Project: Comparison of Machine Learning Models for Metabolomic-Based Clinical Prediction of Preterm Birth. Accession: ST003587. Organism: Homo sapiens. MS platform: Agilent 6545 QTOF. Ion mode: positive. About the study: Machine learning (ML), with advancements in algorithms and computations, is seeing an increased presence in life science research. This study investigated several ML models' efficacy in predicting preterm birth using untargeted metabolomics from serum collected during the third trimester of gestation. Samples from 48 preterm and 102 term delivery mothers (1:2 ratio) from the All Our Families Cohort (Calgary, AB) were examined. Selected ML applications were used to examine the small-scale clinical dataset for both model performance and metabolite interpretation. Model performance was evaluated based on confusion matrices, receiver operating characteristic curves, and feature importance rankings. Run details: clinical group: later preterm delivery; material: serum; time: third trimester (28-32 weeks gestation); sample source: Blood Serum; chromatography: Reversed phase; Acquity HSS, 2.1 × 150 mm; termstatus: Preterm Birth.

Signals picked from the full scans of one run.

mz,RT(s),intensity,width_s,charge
114.025,100,8.6e2,13,-
241.067,100,9.0e2,10,-
118.028,100,7.2e2,8,-
174.052,101,7.3e2,6,-
150.052,101,3.3e3,10,-
251.136,101,9.8e2,6,-
247.104,102,1.4e3,7,-
204.123,102,1.7e3,7,-
88.075,102,1.3e3,5,-
153.066,102,2.3e3,8,-
225.123,102,1.5e3,7,-
286.043,102,9.1e2,22,-
152.070,103,2.8e3,8,-
269.053,103,2.2e3,30,-
136.112,103,1.5e3,11,-
164.107,103,6.9e2,9,-
96.044,103,6.5e2,5,-
94.504,103,1.1e3,29,-
200.128,103,1.9e3,5,-
102.001,103,9.7e2,5,-
146.118,104,1.1e3,6,-
165.063,104,8.7e2,6,-
323.064,105,7.4e2,7,-
289.089,105,4.8e3,6,-
175.060,105,2.2e3,6,-
162.036,105,1.9e3,6,-
237.034,105,1.6e3,6,-
198.148,105,1.6e3,4,-
109.023,105,8.7e2,6,-
97.969,105,7.7e2,83,-
72.937,106,1.5e3,56,-
253.068,106,1.1e3,7,-
284.110,106,7.4e2,18,-
133.051,106,1.3e3,6,-
213.073,106,4.2e3,8,1
166.047,106,8.3e2,8,-
197.078,106,8.0e2,6,-
131.002,107,3.4e3,12,-
86.518,107,2.6e3,53,-
115.076,107,1.2e3,6,-
361.077,107,7.0e2,5,-
190.045,107,6.5e2,13,-
124.991,107,1.8e3,6,-
132.044,107,1.0e3,6,-
188.127,107,8.5e2,9,-
166.018,107,6.7e2,5,-
193.997,108,2.0e3,55,-
112.991,108,1.2e3,18,-
179.079,108,8.9e2,10,-
137.019,108,8.5e2,54,-
113.963,108,3.6e3,123,-
227.052,108,8.0e2,15,-
203.139,109,1.0e3,7,-
201.073,109,2.0e3,16,-
147.052,109,6.4e2,10,-
293.089,110,7.0e2,7,-
254.160,110,7.0e2,7,-
151.096,111,1.9e3,7,-
141.049,111,1.0e3,6,-
189.051,111,7.3e2,6,-
95.026,111,2.1e3,7,-
103.086,111,1.4e3,6,-
255.084,112,2.4e3,5,1
143.067,113,4.2e3,7,-
125.068,113,1.3e3,6,-
314.120,113,8.5e2,8,-
66.004,113,2.3e3,50,-
259.078,113,1.1e3,11,-
187.057,113,2.3e3,6,-
116.017,113,1.1e3,7,-
275.109,114,1.4e3,7,-
157.047,114,1.7e3,6,1
217.099,114,7.4e2,11,-
124.544,115,6.5e2,10,-
293.147,115,2.6e3,6,-
220.100,115,8.8e2,6,-
210.074,115,2.6e3,7,-
223.105,115,2.0e3,7,-
291.167,115,6.7e2,7,-
171.020,116,2.8e3,7,-
196.094,116,2.3e3,7,1
269.185,116,1.3e3,8,-
147.002,116,2.7e3,10,-
90.091,117,1.2e3,11,-
138.052,117,6.3e2,7,-
192.032,117,8.5e2,8,-
231.084,118,3.4e3,9,-
217.038,118,1.6e3,8,-
181.058,118,1.3e3,7,-
273.094,118,1.0e3,14,-
359.067,118,7.0e2,6,-
189.012,119,3.6e3,10,-
113.523,119,2.3e3,7,-
277.058,119,1.9e3,8,-
166.040,119,1.2e3,6,-
184.094,119,6.3e2,11,-
231.017,119,9.1e2,8,-
93.010,119,8.3e2,8,-
162.058,119,4.5e3,5,-
204.123,119,2.9e3,7,1
262.128,119,1.4e3,17,-
100.076,119,1.4e3,11,-
213.092,119,1.3e3,7,-
234.133,120,3.0e3,13,-
145.032,120,3.0e3,6,-
182.079,120,1.5e3,7,-
200.128,121,6.4e2,7,-
247.072,121,3.1e3,6,-
253.118,122,2.0e3,7,-
183.063,122,9.9e2,8,-
261.059,122,7.0e2,5,-
217.154,122,3.1e3,11,1
185.040,122,7.6e2,6,-
289.211,122,6.3e2,3,-
195.063,123,6.2e2,8,-
239.077,123,1.8e3,7,-
152.107,123,8.7e2,7,-
246.103,123,1.8e3,9,1
181.133,123,6.5e2,7,-
88.075,124,1.1e3,8,-
83.086,124,1.8e3,6,-
122.097,126,3.0e3,10,-
144.048,126,2.8e3,4,1
118.046,127,7.4e2,5,-
189.043,127,1.8e3,5,-
198.074,128,1.1e3,8,-
156.027,128,7.2e2,6,-
281.090,128,6.7e2,5,-
127.073,128,1.4e3,7,-
81.010,128,6.8e2,6,-
141.958,130,3.5e3,104,-
187.094,130,2.8e3,7,-
242.099,130,1.0e3,7,-
166.047,130,9.3e2,11,-
191.079,131,2.4e3,7,-
227.052,131,1.2e3,7,-
289.125,131,6.3e2,19,-
101.060,132,1.4e3,7,-
124.076,132,9.1e2,6,-
132.053,132,8.3e2,7,-
210.074,132,7.7e2,9,-
247.048,133,2.8e3,7,-
186.074,133,7.2e2,7,-
124.028,133,2.6e3,8,-
99.044,133,2.2e3,7,-
240.084,133,8.5e2,9,-
155.001,133,2.2e3,7,-
162.091,133,1.2e3,9,-
98.518,133,1.1e3,7,-
139.036,134,2.8e3,9,-
168.064,134,6.8e2,2,-
157.047,135,3.9e3,8,-
193.045,135,8.0e2,6,-
320.095,136,8.8e2,7,-
204.123,136,1.6e3,8,-
146.063,136,6.2e2,10,-
182.985,137,1.1e3,84,-
247.128,138,1.2e3,8,-
228.968,140,6.9e2,31,-
237.110,140,1.4e3,7,-
156.063,140,1.3e3,7,-
149.020,140,7.5e2,8,-
88.932,141,7.5e2,57,-
155.068,141,9.3e2,8,-
104.008,141,6.9e2,95,-
203.089,141,6.2e2,16,-
164.032,145,1.3e3,7,-
130.086,145,4.4e3,8,1
157.096,145,4.3e3,4,-
111.092,146,2.4e3,5,-
229.104,146,8.3e2,12,-
195.082,146,2.5e3,17,-
234.133,147,4.2e3,11,-
209.092,147,2.6e3,7,1
141.052,147,6.8e2,6,-
163.034,148,2.4e3,6,-
152.069,148,1.5e3,17,-
136.075,148,1.3e3,6,-
306.149,148,1.6e3,36,-
168.063,148,1.5e3,7,-
215.052,149,2.0e3,11,-
227.186,149,8.3e2,10,-
224.126,150,1.0e3,10,-
275.109,150,9.0e2,11,-
226.104,151,7.0e2,6,-
172.096,151,1.2e3,6,-
189.072,152,9.1e2,8,-
296.079,152,8.1e2,8,-
118.065,152,7.0e2,7,-
149.059,153,4.9e3,7,-
188.068,153,4.9e3,6,-
185.078,153,4.3e3,11,-
210.050,153,2.6e3,7,-
225.123,153,2.4e3,12,1
243.083,153,2.0e3,11,-
283.165,153,1.5e3,8,-
93.070,153,1.5e3,7,-
119.072,153,8.9e2,6,-
77.039,153,2.3e3,7,-
282.119,153,2.0e3,4,-
105.070,153,1.1e3,7,-
250.038,154,7.2e2,7,-
102.046,154,1.1e3,7,-
91.054,154,2.2e3,8,-
471.229,154,1.4e3,7,1
167.067,154,7.5e2,12,-
279.131,155,8.8e2,7,-
328.138,155,1.6e3,18,-
211.057,155,8.2e2,15,-
310.127,155,6.3e2,16,-
189.043,156,2.7e3,6,-
92.536,156,1.2e3,7,-
87.081,156,1.2e3,6,-
98.060,156,7.1e2,7,-
273.094,156,6.8e2,11,-
175.107,156,2.2e3,9,-
118.046,156,1.9e3,5,-
265.154,156,1.1e3,5,-
113.060,156,6.9e2,5,-
227.088,158,3.6e3,19,1
222.127,158,3.2e3,7,1
221.128,158,1.7e3,7,-
224.089,158,8.7e2,8,-
99.044,159,6.8e2,7,-
155.068,159,1.3e3,7,-
184.028,159,8.6e2,8,-
90.028,159,1.1e3,6,-
187.057,159,1.0e3,7,-
203.053,160,4.5e3,8,1
158.118,160,2.1e3,6,-
133.105,160,1.7e3,8,-
215.125,160,8.5e2,5,-
173.080,161,1.4e3,11,-
90.091,161,3.6e3,8,-
114.092,162,1.9e3,7,-
204.123,162,1.7e3,6,-
285.177,162,3.2e3,5,1
261.059,162,1.2e3,7,-
125.071,162,3.2e3,6,-
216.054,162,6.3e2,7,-
81.521,163,1.2e3,52,-
180.101,164,9.2e2,6,-
190.143,165,8.5e2,6,-
139.075,165,1.1e3,7,-
128.951,165,7.4e2,114,-
169.084,165,1.1e3,10,-
232.154,165,6.4e2,8,-
215.089,166,1.5e3,7,-
187.094,166,1.4e3,5,-
217.104,166,7.4e2,6,-
181.083,166,6.2e2,7,-
186.074,166,1.4e3,6,-
279.131,166,6.6e2,9,-
205.044,167,4.1e3,6,1
125.060,167,1.7e3,5,-
120.531,167,1.2e3,6,-
100.017,167,6.2e2,5,-
146.041,167,1.3e3,5,-
195.063,167,1.2e3,6,-
326.243,167,9.3e2,5,-
122.964,167,8.0e2,60,-
97.065,168,6.2e2,7,-
184.040,168,8.5e2,8,-
164.068,169,1.5e3,8,-
240.084,169,8.1e2,7,-
185.042,170,1.6e3,7,-
334.173,170,1.6e3,6,-
239.088,170,8.5e2,7,-
269.149,170,7.3e2,8,-
185.078,170,3.1e3,7,-
224.126,170,1.9e3,6,1
307.162,170,1.7e3,6,-
216.123,170,1.4e3,4,-
321.141,171,4.8e3,6,1
299.159,171,1.7e3,6,-
320.157,171,1.7e3,5,-
147.052,171,1.6e3,8,-
218.174,172,7.0e2,4,-
89.507,172,4.8e3,70,-
224.090,172,1.4e3,6,-
182.079,172,8.8e2,7,-
123.092,172,1.0e3,26,-
207.088,173,2.7e3,6,-
140.041,173,7.5e2,4,-
61.007,173,1.3e3,66,-
217.087,173,9.3e2,3,-
130.065,173,8.3e2,15,-
167.067,173,3.4e3,5,-
200.071,174,1.5e3,4,-
211.057,174,7.5e2,6,-
319.138,174,1.7e3,5,-
212.128,174,9.6e2,11,-
152.107,174,7.6e2,4,-
191.092,174,6.8e2,5,-
244.154,174,1.8e3,3,-
259.075,174,6.2e2,6,-
302.147,175,1.2e3,7,-
132.004,175,3.3e3,143,-
102.091,176,3.4e3,5,-
209.078,176,1.4e3,6,-
164.068,176,2.1e3,5,-
555.275,176,8.1e2,4,-
155.068,177,8.4e2,11,-
219.053,177,2.8e3,4,-
133.052,177,8.4e2,5,-
117.039,177,2.8e3,4,-
107.541,177,1.0e3,4,-
87.028,177,8.0e2,4,-
181.047,178,2.9e3,7,1
279.074,178,2.5e3,4,-
138.053,178,4.7e3,6,1
390.655,178,1.1e3,4,2
108.080,178,9.0e2,4,-
116.070,179,2.6e3,6,-
220.117,179,1.1e3,4,-
188.032,179,7.4e2,5,-
125.107,179,3.2e3,5,-
264.613,179,1.7e3,4,2
273.094,179,1.5e3,6,-
242.099,179,1.5e3,4,-
178.122,179,7.2e2,16,-
379.709,179,6.8e2,4,-
206.139,180,3.4e3,4,1
180.063,180,2.2e3,13,-
395.177,180,8.5e2,6,-
231.084,181,2.5e3,5,-
437.311,181,1.8e3,4,1
223.107,181,7.1e2,4,-
214.143,181,2.0e3,4,-
147.031,181,1.5e3,38,-
339.190,181,8.5e2,4,-
121.521,181,8.4e2,4,-
245.099,182,2.2e3,5,-
211.144,182,8.8e2,6,-
111.044,182,6.7e2,5,-
146.118,182,6.5e2,5,-
173.078,182,2.5e3,4,-
289.125,182,9.7e2,4,-
192.063,182,8.8e2,6,-
254.099,182,6.4e2,6,-
232.154,183,2.0e3,5,-
226.105,183,1.8e3,5,-
218.138,183,8.3e2,5,-
361.172,183,6.3e2,3,-
248.148,183,6.5e2,5,-
257.149,183,1.9e3,4,1
238.106,183,1.3e3,5,-
167.067,184,3.0e3,5,-
572.339,184,7.8e2,3,-
268.115,184,5.0e3,4,1
168.064,184,4.0e3,5,-
257.099,185,2.0e3,8,-
279.131,185,1.7e3,5,-
271.041,185,1.6e3,3,-
110.012,185,1.3e3,4,-
176.073,185,1.3e3,4,-
156.037,185,1.2e3,3,-
337.172,185,9.8e2,9,-
192.100,185,6.4e2,4,-
229.068,185,2.2e3,5,-
432.222,185,2.0e3,3,-
151.040,185,1.8e3,4,-
190.047,185,7.3e2,4,-
227.052,185,6.5e2,4,-
107.966,185,6.3e2,14,-
239.088,185,2.0e3,4,-
130.527,185,1.6e3,4,-
293.146,185,7.8e2,3,-
276.143,185,7.6e2,4,-
319.162,186,3.7e3,18,-
169.097,186,2.0e3,4,-
144.102,186,8.1e2,4,-
377.235,186,7.0e2,3,-
166.085,186,4.9e3,5,1
201.073,186,4.1e3,6,1
279.170,186,7.2e2,4,-
165.052,186,6.6e2,11,-
155.065,187,9.1e2,4,-
253.152,188,1.2e3,4,-
263.080,188,9.5e2,3,-
259.115,188,8.0e2,6,-
244.190,188,7.8e2,4,-
110.060,188,8.0e2,6,-
224.089,189,1.8e3,8,-
87.028,189,1.7e3,5,-
124.076,189,8.5e2,4,-
236.044,189,7.2e2,5,-
107.541,189,1.8e3,5,-
133.052,189,1.7e3,5,-
243.083,189,4.1e3,6,1
237.655,190,1.2e3,3,-
144.081,190,6.3e2,6,-
68.993,190,3.0e3,157,-
225.122,190,1.2e3,3,-
205.045,190,6.9e2,5,-
332.205,190,3.5e3,3,1
207.024,191,1.6e3,6,-
471.230,191,6.5e2,4,-
152.107,191,1.1e3,3,-
149.057,191,7.1e2,4,-
